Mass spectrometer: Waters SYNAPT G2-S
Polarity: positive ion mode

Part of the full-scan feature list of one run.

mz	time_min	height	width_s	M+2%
155.100	11.99	2.0e2	17	-
350.255	11.99	1.7e2	20	-
213.884	11.99	1.5e2	32	-
465.267	12.02	3.1e2	11	-
120.049	12.02	2.6e2	36	-
508.399	12.02	2.4e2	9	-
427.284	12.02	1.8e2	12	-
783.347	12.02	1.7e2	24	-
402.361	12.07	2.9e2	47	-
251.198	12.07	2.1e2	14	-
121.094	12.10	2.8e2	42	-
361.239	12.10	2.7e2	16	-
128.110	12.10	2.4e2	24	-
235.199	12.10	2.0e2	10	-
159.111	12.10	2.0e2	15	-
107.078	12.10	1.9e2	17	-
370.317	12.10	1.9e2	17	-
203.175	12.10	1.8e2	12	-
237.217	12.12	3.7e2	19	-
199.174	12.12	2.7e2	19	-
179.101	12.12	2.1e2	17	-
397.161	12.12	2.0e2	10	-
223.202	12.12	2.0e2	22	-
169.139	12.12	1.9e2	26	-
457.275	12.12	1.4e2	11	-
399.184	12.12	1.4e2	9	-
177.158	12.14	4.1e2	11	-
170.089	12.14	3.3e2	16	-
125.083	12.14	1.6e2	12	-
584.504	12.17	3.2e2	5	-
237.145	12.17	2.4e2	11	-
597.246	12.17	2.2e2	11	-
189.109	12.17	2.1e2	12	-
719.548	12.17	2.0e2	16	-
327.200	12.17	2.0e2	13	-
295.200	12.17	2.0e2	8	-
133.043	12.17	1.9e2	12	-
154.126	12.17	1.8e2	13	-
216.119	12.17	1.5e2	17	-
507.198	12.19	3.7e2	13	-
337.107	12.19	2.1e2	14	-
271.203	12.19	2.0e2	12	-
615.471	12.19	1.8e2	13	-
163.142	12.19	1.6e2	10	-
551.446	12.22	2.5e2	19	-
93.026	12.22	2.1e2	17	-
273.219	12.22	2.0e2	17	-
146.974	12.22	2.0e2	23	-
413.268	12.22	1.9e2	11	-
182.129	12.22	1.6e2	13	-
255.228	12.27	3.7e2	15	-
174.071	12.27	1.6e2	10	-
108.049	12.27	1.4e2	12	-
166.092	12.27	1.4e2	7	-
623.469	12.28	2.6e2	10	-
467.240	12.28	2.3e2	14	-
138.059	12.28	2.2e2	23	-
313.213	12.28	1.8e2	7	-
119.078	12.28	1.5e2	9	-
270.102	12.29	3.5e2	10	-
841.326	12.29	3.3e2	11	-
123.110	12.29	2.7e2	35	-
142.090	12.29	1.6e2	7	-
154.128	12.30	3.4e2	6	-
123.060	12.30	3.2e2	12	-
70.057	12.30	2.9e2	9	-
219.130	12.30	2.8e2	27	-
338.340	12.30	2.6e2	20	-
508.394	12.30	2.4e2	15	-
72.073	12.30	2.3e2	22	-
158.089	12.30	1.9e2	13	-
117.062	12.30	1.8e2	15	-
152.074	12.30	1.6e2	10	-
214.249	12.31	2.3e2	11	-
386.402	12.31	1.8e2	8	-
523.484	12.31	1.7e2	14	-
460.200	12.31	1.6e2	21	-
685.494	12.33	3.7e2	5	-
132.049	12.33	2.8e2	14	-
165.070	12.33	2.4e2	22	-
289.212	12.33	1.8e2	7	-
556.452	12.35	3.4e2	11	-
235.202	12.35	3.2e2	5	-
435.204	12.35	3.1e2	3	-
183.109	12.35	3.0e2	11	-
641.464	12.35	2.8e2	9	-
149.126	12.35	1.6e2	14	-
609.319	12.37	4.1e2	10	-
394.239	12.37	3.2e2	8	-
193.094	12.37	2.0e2	12	-
114.084	12.37	1.7e2	13	-
309.183	12.37	1.7e2	8	-
839.308	12.40	4.2e2	11	-
370.315	12.40	4.1e2	10	-
601.456	12.40	3.0e2	11	-
337.103	12.40	2.0e2	9	-
166.091	12.40	2.0e2	15	-
77.031	12.40	1.2e2	14	-
167.086	12.43	3.3e2	23	-
237.179	12.43	2.6e2	23	-
